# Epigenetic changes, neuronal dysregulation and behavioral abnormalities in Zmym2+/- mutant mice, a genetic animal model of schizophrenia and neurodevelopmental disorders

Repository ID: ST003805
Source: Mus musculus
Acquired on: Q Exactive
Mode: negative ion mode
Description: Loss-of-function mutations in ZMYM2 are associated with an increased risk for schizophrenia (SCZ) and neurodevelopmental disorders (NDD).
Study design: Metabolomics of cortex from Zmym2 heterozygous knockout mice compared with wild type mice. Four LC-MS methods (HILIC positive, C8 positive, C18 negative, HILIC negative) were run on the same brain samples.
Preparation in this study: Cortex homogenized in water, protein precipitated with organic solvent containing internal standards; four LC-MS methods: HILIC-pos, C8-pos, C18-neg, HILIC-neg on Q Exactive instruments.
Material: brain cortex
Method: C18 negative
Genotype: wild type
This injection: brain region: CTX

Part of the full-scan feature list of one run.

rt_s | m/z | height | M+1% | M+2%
58 | 186.865 | 4.3e5 | - | -
58 | 279.038 | 2.6e6 | 11 | 31
58 | 174.032 | 1.7e6 | - | -
58 | 166.975 | 1.0e6 | - | -
58 | 341.038 | 9.4e5 | - | -
58 | 310.978 | 8.1e5 | - | -
58 | 604.068 | 5.7e5 | 20 | -
58 | 315.981 | 5.6e5 | - | -
58 | 380.015 | 5.1e5 | - | -
58 | 387.045 | 3.7e5 | - | -
58 | 298.905 | 3.1e5 | - | -
58 | 197.807 | 3.0e6 | - | -
58 | 166.018 | 2.4e6 | - | -
58 | 360.970 | 2.3e6 | - | -
58 | 195.810 | 2.1e6 | - | -
58 | 199.804 | 1.5e6 | - | -
58 | 458.947 | 1.2e6 | - | -
58 | 485.012 | 7.6e5 | - | -
58 | 353.004 | 7.2e5 | - | -
58 | 726.032 | 6.5e5 | 29 | -
58 | 174.053 | 6.2e5 | - | -
58 | 336.878 | 5.5e5 | - | -
58 | 403.943 | 4.7e5 | - | -
58 | 582.988 | 4.2e5 | - | -
58 | 174.025 | 3.8e5 | - | -
58 | 338.967 | 3.4e5 | - | -
58 | 370.002 | 3.2e5 | - | -
59 | 388.049 | 2.4e6 | 13 | -
59 | 243.062 | 1.5e6 | - | -
59 | 562.082 | 1.2e6 | 24 | -
59 | 491.029 | 8.9e5 | - | -
59 | 402.941 | 8.0e5 | - | -
59 | 535.036 | 6.3e5 | - | -
59 | 310.968 | 6.1e5 | - | -
59 | 424.958 | 5.3e5 | - | -
59 | 536.017 | 4.8e5 | - | -
59 | 174.064 | 4.7e5 | - | -
59 | 341.907 | 4.5e5 | - | -
59 | 420.952 | 4.4e5 | - | -
59 | 628.055 | 4.0e5 | - | -
59 | 174.018 | 3.8e5 | - | -
59 | 405.028 | 3.5e5 | - | -
59 | 387.033 | 3.2e5 | - | -
59 | 174.033 | 2.0e6 | - | -
59 | 282.084 | 1.8e6 | - | -
59 | 174.050 | 9.1e5 | - | -
59 | 196.022 | 8.3e5 | - | -
59 | 406.947 | 8.0e5 | - | -
59 | 131.054 | 7.4e5 | - | -
59 | 380.061 | 5.3e5 | - | -
59 | 422.955 | 5.0e5 | - | -
59 | 393.052 | 5.0e5 | - | -
59 | 568.099 | 4.6e5 | - | -
59 | 272.008 | 4.1e5 | - | -
59 | 191.010 | 3.8e5 | - | -
59 | 273.966 | 1.5e6 | - | -
59 | 633.129 | 1.5e6 | 21 | -
59 | 174.034 | 1.2e6 | - | -
59 | 286.017 | 9.6e5 | - | -
59 | 404.944 | 8.7e5 | - | -
59 | 365.040 | 5.9e5 | - | -
59 | 289.067 | 5.5e5 | - | -
59 | 268.070 | 5.3e5 | - | -
59 | 316.947 | 4.8e5 | - | -
59 | 191.028 | 4.6e5 | - | -
59 | 174.058 | 4.0e5 | - | -
59 | 418.978 | 7.6e5 | - | -
59 | 464.102 | 7.5e5 | - | -
59 | 442.120 | 6.8e5 | - | -
59 | 401.999 | 3.5e5 | - | -
59 | 271.056 | 3.2e5 | - | -
59 | 112.012 | 3.2e5 | - | -
60 | 178.018 | 9.8e5 | - | -
60 | 535.153 | 7.0e5 | 33 | -
60 | 242.991 | 4.4e5 | - | -
60 | 401.049 | 2.6e6 | 17 | -
60 | 145.014 | 1.8e6 | - | -
60 | 517.091 | 5.5e5 | - | -
60 | 423.030 | 4.9e5 | - | -
60 | 516.076 | 4.7e5 | - | -
60 | 110.025 | 4.2e5 | - | -
60 | 418.028 | 4.1e5 | - | -
60 | 548.020 | 3.9e5 | - | -
60 | 228.070 | 3.4e5 | - | -
60 | 409.979 | 3.3e5 | - | -
60 | 396.115 | 1.6e6 | 19 | -
60 | 607.172 | 1.3e6 | 42 | -
60 | 500.112 | 1.1e6 | 26 | -
60 | 286.054 | 1.0e6 | - | -
60 | 238.891 | 9.5e5 | - | -
60 | 357.104 | 6.1e5 | - | -
60 | 473.080 | 5.6e5 | - | -
60 | 522.093 | 4.6e5 | - | -
60 | 241.082 | 3.8e5 | - | -
60 | 379.086 | 3.7e5 | - | -
60 | 643.078 | 3.7e5 | - | -
60 | 224.023 | 3.6e5 | - | -
61 | 401.060 | 3.0e6 | 11 | -
61 | 240.050 | 1.9e6 | 14 | -
61 | 423.043 | 1.4e6 | 26 | -
61 | 342.043 | 1.4e6 | 15 | -
61 | 476.091 | 1.3e6 | 16 | -
61 | 146.046 | 1.1e6 | - | -
61 | 226.012 | 1.0e6 | - | -
61 | 629.155 | 1.0e6 | 21 | -
61 | 432.125 | 6.3e5 | - | -
61 | 563.111 | 5.7e5 | 31 | -
61 | 403.007 | 4.9e5 | - | -
61 | 187.041 | 4.3e5 | - | -
61 | 144.066 | 4.1e5 | - | -
61 | 586.094 | 3.6e5 | - | -
61 | 189.040 | 3.5e5 | - | -
61 | 231.967 | 3.2e5 | - | -
61 | 439.007 | 3.1e5 | - | -
61 | 133.014 | 2.6e6 | - | -
61 | 129.019 | 1.2e6 | - | -
61 | 283.068 | 6.0e5 | - | -
61 | 221.030 | 5.7e5 | - | -
61 | 279.059 | 5.6e5 | - | -
61 | 185.993 | 4.2e5 | - | -
61 | 226.035 | 3.9e5 | - | -
61 | 610.111 | 3.5e5 | - | -
61 | 646.133 | 3.3e5 | - | -
61 | 205.035 | 3.0e6 | 7 | -
61 | 117.019 | 2.1e6 | - | -
61 | 130.087 | 1.9e6 | - | -
61 | 420.144 | 1.1e6 | - | -
61 | 662.155 | 1.0e6 | 27 | -
61 | 247.994 | 7.9e5 | - | -
61 | 187.001 | 5.8e5 | - | -
61 | 202.072 | 3.7e5 | - | -
61 | 170.045 | 3.2e5 | - | -
61 | 71.013 | 1.9e6 | - | -
61 | 382.100 | 1.6e6 | 16 | -
61 | 316.080 | 1.2e6 | 14 | -
61 | 365.135 | 1.2e6 | 22 | -
61 | 307.034 | 7.7e5 | - | -
61 | 146.082 | 5.1e5 | - | -
61 | 72.993 | 3.9e5 | - | -
61 | 582.189 | 3.3e5 | - | -
62 | 201.038 | 2.4e6 | 6 | -
62 | 145.050 | 1.1e6 | - | -
62 | 231.931 | 8.7e5 | - | -
62 | 309.112 | 5.7e5 | - | -
62 | 254.080 | 5.7e5 | - | -
62 | 227.017 | 4.8e5 | - | -
62 | 338.062 | 3.9e5 | - | -
62 | 142.998 | 3.5e5 | - | -
62 | 434.159 | 3.3e5 | - | -
62 | 146.983 | 6.7e5 | - | -
62 | 175.024 | 5.3e5 | - | -
62 | 330.116 | 4.6e5 | - | -
62 | 147.045 | 3.9e5 | - | -
62 | 208.976 | 3.8e5 | - | -
62 | 318.028 | 3.6e5 | - | -
62 | 103.003 | 3.4e5 | - | -
62 | 314.980 | 3.3e5 | - | -
62 | 208.983 | 1.0e6 | - | -
62 | 140.986 | 8.7e5 | - | -
62 | 276.085 | 3.6e5 | - | -
62 | 263.008 | 3.3e5 | - | -
62 | 103.040 | 1.5e6 | - | -
62 | 226.986 | 4.8e5 | - | -
62 | 138.970 | 4.7e5 | - | -
63 | 88.988 | 1.1e6 | - | -
63 | 157.011 | 6.4e5 | - | -
63 | 210.991 | 6.2e5 | - | -
63 | 184.007 | 5.2e5 | - | -
63 | 218.982 | 4.5e5 | - | -
63 | 140.012 | 4.3e5 | - | -
63 | 210.007 | 3.7e5 | - | -
63 | 154.928 | 3.3e5 | - | -
64 | 418.128 | 4.5e5 | 18 | -
64 | 259.004 | 3.7e5 | - | -
64 | 174.002 | 3.1e5 | - | -
65 | 164.957 | 5.2e5 | - | -
65 | 259.129 | 4.9e5 | 13 | -
67 | 131.035 | 4.3e5 | - | -
67 | 604.069 | 6.1e5 | 21 | -
67 | 686.141 | 3.7e5 | 31 | 8
67 | 588.074 | 6.5e5 | 22 | -
69 | 88.988 | 1.1e6 | - | -
69 | 140.986 | 6.4e5 | - | -
70 | 302.533 | 1.1e6 | 20 | -
70 | 360.970 | 1.8e6 | - | -
70 | 368.999 | 1.1e6 | 9 | -
70 | 628.055 | 1.3e6 | 20 | 5
70 | 156.012 | 6.9e5 | - | -
70 | 353.004 | 4.4e5 | 8 | -
70 | 587.028 | 3.3e5 | 24 | -
71 | 293.114 | 4.9e5 | 15 | -
71 | 535.036 | 3.8e5 | 18 | -
71 | 399.009 | 6.5e5 | - | -
72 | 122.976 | 6.5e5 | - | -
73 | 146.962 | 3.8e5 | - | -
74 | 88.988 | 1.3e6 | - | -
74 | 140.986 | 8.2e5 | - | -
74 | 122.976 | 7.3e5 | - | -
74 | 135.045 | 5.1e5 | 8 | -
74 | 123.045 | 4.6e5 | 8 | -
75 | 112.986 | 9.2e5 | - | -
77 | 78.959 | 2.4e6 | - | -
77 | 88.988 | 1.3e6 | 2 | -
77 | 122.976 | 7.6e5 | - | -
78 | 784.149 | 9.2e5 | 32 | -
79 | 88.988 | 1.2e6 | - | -
79 | 140.986 | 6.8e5 | - | -
80 | 122.976 | 6.6e5 | - | -
80 | 98.956 | 6.3e5 | - | -
81 | 122.976 | 6.6e5 | - | -
82 | 375.130 | 4.1e5 | - | -
82 | 421.136 | 3.9e5 | 20 | -
83 | 117.056 | 8.7e5 | 5 | -
83 | 190.054 | 3.7e5 | 7 | -
84 | 140.986 | 7.5e5 | - | -
84 | 78.959 | 1.6e6 | - | -
84 | 98.956 | 7.3e5 | - | -
87 | 122.976 | 7.0e5 | - | -
88 | 78.959 | 1.5e6 | - | -
88 | 98.956 | 7.5e5 | - | -
88 | 163.986 | 7.2e5 | - | -
88 | 122.976 | 6.1e5 | - | -
90 | 122.976 | 6.1e5 | - | -
90 | 455.097 | 5.0e5 | - | -
91 | 103.920 | 4.6e5 | - | -
92 | 160.040 | 9.8e5 | - | -
94 | 88.988 | 1.1e6 | - | -
94 | 98.956 | 8.4e5 | - | -
94 | 140.986 | 7.2e5 | - | -
94 | 122.976 | 6.8e5 | - | -
96 | 96.967 | 9.4e5 | - | -
96 | 140.986 | 7.1e5 | - | -
96 | 87.925 | 5.3e5 | - | -
98 | 89.024 | 2.2e6 | - | -
98 | 122.976 | 6.4e5 | - | -
99 | 98.956 | 7.9e5 | - | -
101 | 78.959 | 1.0e6 | - | -
101 | 89.024 | 2.1e6 | - | -
101 | 98.956 | 8.5e5 | - | -
101 | 122.976 | 6.4e5 | - | -
102 | 88.988 | 1.1e6 | - | -
102 | 140.986 | 7.2e5 | - | -
103 | 146.962 | 3.8e5 | - | -
104 | 140.986 | 7.1e5 | - | -
104 | 103.920 | 5.1e5 | - | -
106 | 98.956 | 8.5e5 | - | -
107 | 146.962 | 3.3e5 | - | -
107 | 98.956 | 8.4e5 | - | -
107 | 122.976 | 5.9e5 | - | -
107 | 87.925 | 5.4e5 | - | -
107 | 103.920 | 5.0e5 | - | -
110 | 122.976 | 6.1e5 | - | -
114 | 98.956 | 8.7e5 | - | -
114 | 146.962 | 3.6e5 | - | -
114 | 122.976 | 6.6e5 | - | -
114 | 103.920 | 5.2e5 | - | -
114 | 129.976 | 3.9e5 | - | -
116 | 140.986 | 7.2e5 | - | -
117 | 96.967 | 3.6e5 | - | -
118 | 122.976 | 6.4e5 | - | -
118 | 146.962 | 3.4e5 | - | -
119 | 78.959 | 7.3e5 | - | -
120 | 78.959 | 6.6e5 | - | -
121 | 88.988 | 1.1e6 | 2 | -
122 | 78.959 | 6.5e5 | - | -
123 | 103.920 | 5.0e5 | - | -
123 | 122.976 | 6.7e5 | - | -
123 | 103.920 | 5.3e5 | - | -
124 | 146.962 | 3.5e5 | - | -
124 | 87.925 | 5.5e5 | - | -
126 | 98.956 | 7.6e5 | - | -
126 | 129.976 | 3.8e5 | - | -
126 | 146.962 | 3.4e5 | - | -
127 | 87.925 | 5.3e5 | - | -
128 | 122.976 | 6.2e5 | - | -
128 | 87.925 | 5.1e5 | - | -
128 | 98.956 | 8.3e5 | - | -
130 | 146.962 | 3.6e5 | - | -
131 | 98.956 | 8.5e5 | - | -
132 | 103.920 | 5.5e5 | - | -
133 | 122.976 | 6.7e5 | - | -
135 | 140.986 | 7.6e5 | - | -
135 | 87.925 | 5.7e5 | - | -
135 | 103.920 | 5.4e5 | - | -
135 | 146.962 | 3.6e5 | - | -
135 | 117.019 | 3.4e5 | - | -
136 | 103.920 | 5.2e5 | - | -
136 | 78.959 | 5.4e5 | - | -
139 | 103.920 | 5.1e5 | - | -
141 | 103.920 | 5.2e5 | - | -
141 | 89.024 | 2.2e6 | - | -
142 | 78.959 | 5.8e5 | - | -
142 | 146.962 | 3.5e5 | - | -
142 | 248.973 | 3.8e5 | - | -
145 | 88.988 | 1.1e6 | - | -
145 | 112.986 | 1.0e6 | - | -
145 | 87.925 | 5.7e5 | - | -
145 | 138.970 | 3.8e5 | - | -
145 | 122.976 | 6.8e5 | - | -
145 | 146.962 | 3.8e5 | - | -
146 | 98.956 | 8.6e5 | - | -
147 | 103.920 | 5.7e5 | - | -
148 | 87.925 | 5.6e5 | - | -
150 | 88.988 | 9.5e5 | - | -
150 | 103.920 | 5.3e5 | - | -
151 | 98.956 | 8.6e5 | - | -
151 | 103.920 | 5.4e5 | - | -
151 | 78.959 | 5.1e5 | - | -
152 | 112.986 | 8.6e5 | 3 | -
154 | 122.976 | 6.0e5 | - | -
155 | 146.962 | 3.4e5 | - | -
155 | 98.956 | 9.5e5 | - | -
156 | 87.925 | 6.3e5 | - | -
157 | 88.988 | 1.1e6 | - | -
157 | 98.956 | 9.0e5 | - | -
157 | 122.976 | 7.1e5 | - | -
157 | 146.962 | 4.0e5 | - | -
157 | 118.942 | 3.9e5 | - | -
157 | 140.986 | 7.6e5 | - | -
157 | 103.920 | 5.8e5 | - | -
158 | 103.920 | 5.5e5 | - | -
159 | 122.976 | 6.4e5 | - | -
161 | 146.962 | 3.6e5 | - | -
161 | 103.920 | 5.6e5 | - | -
164 | 78.959 | 4.5e5 | - | -
165 | 146.962 | 3.3e5 | - | -
167 | 112.986 | 1.0e6 | - | -
167 | 87.925 | 5.9e5 | - | -
167 | 146.962 | 3.6e5 | - | -
168 | 98.956 | 9.2e5 | - | -
168 | 122.976 | 6.8e5 | - | -
168 | 117.019 | 3.5e5 | - | -
169 | 103.920 | 5.9e5 | - | -
171 | 88.988 | 1.1e6 | - | -
171 | 98.956 | 8.6e5 | - | -
171 | 146.962 | 3.5e5 | - | -
172 | 103.920 | 5.4e5 | - | -
172 | 122.976 | 6.9e5 | - | -
175 | 112.986 | 9.1e5 | - | -
176 | 146.962 | 3.4e5 | - | -
176 | 78.959 | 3.8e5 | - | -
177 | 98.956 | 8.8e5 | - | -
177 | 146.962 | 3.6e5 | - | -
178 | 78.959 | 4.1e5 | - | -
179 | 87.925 | 5.5e5 | - | -
179 | 88.988 | 1.1e6 | - | -
179 | 112.986 | 1.0e6 | - | -
179 | 98.956 | 9.4e5 | - | -
179 | 122.976 | 6.9e5 | - | -
179 | 103.920 | 5.7e5 | - | -
180 | 87.925 | 5.5e5 | - | -
180 | 103.920 | 5.4e5 | - | -
183 | 98.956 | 9.9e5 | - | -
183 | 140.986 | 7.5e5 | 3 | -
183 | 87.925 | 6.0e5 | - | -
183 | 138.970 | 3.9e5 | - | -
185 | 98.956 | 8.6e5 | - | -
185 | 122.976 | 6.3e5 | 3 | -
185 | 103.920 | 5.1e5 | - | -
186 | 103.920 | 5.1e5 | - | -
187 | 89.024 | 2.0e6 | - | -
189 | 122.976 | 6.6e5 | - | -
189 | 88.988 | 1.0e6 | 2 | -
189 | 87.925 | 5.4e5 | - | -
189 | 146.962 | 3.9e5 | - | -
190 | 98.956 | 8.6e5 | - | -
191 | 89.024 | 2.0e6 | - | -
191 | 87.925 | 6.1e5 | - | -
192 | 98.956 | 9.9e5 | - | -
192 | 140.986 | 7.6e5 | - | -
192 | 122.976 | 6.8e5 | - | -
192 | 103.920 | 6.1e5 | - | -
193 | 88.988 | 1.1e6 | - | -
193 | 112.986 | 1.0e6 | - | -
193 | 122.976 | 6.5e5 | - | -
193 | 87.925 | 6.1e5 | - | -
193 | 208.937 | 4.5e5 | - | -
193 | 129.976 | 4.2e5 | - | -
193 | 117.019 | 3.7e5 | - | -
194 | 78.959 | 4.2e5 | - | -
194 | 138.970 | 3.8e5 | - | -
194 | 146.962 | 3.8e5 | - | -
195 | 122.976 | 6.1e5 | - | -
195 | 103.920 | 5.6e5 | - | -
197 | 89.024 | 2.1e6 | - | -
197 | 122.976 | 6.3e5 | - | -
197 | 78.959 | 3.4e5 | - | -
198 | 87.925 | 5.2e5 | - | -
200 | 103.920 | 5.7e5 | - | -
201 | 236.971 | 3.9e5 | - | -
201 | 98.956 | 9.3e5 | - | -
201 | 122.976 | 6.7e5 | - | -
201 | 164.947 | 3.7e5 | - | -
201 | 117.019 | 3.4e5 | - | -
203 | 122.976 | 6.3e5 | - | -
203 | 87.925 | 6.1e5 | - | -
203 | 98.956 | 8.9e5 | - | -
203 | 103.920 | 5.8e5 | - | -
203 | 146.962 | 3.9e5 | - | -
205 | 122.976 | 6.0e5 | - | -
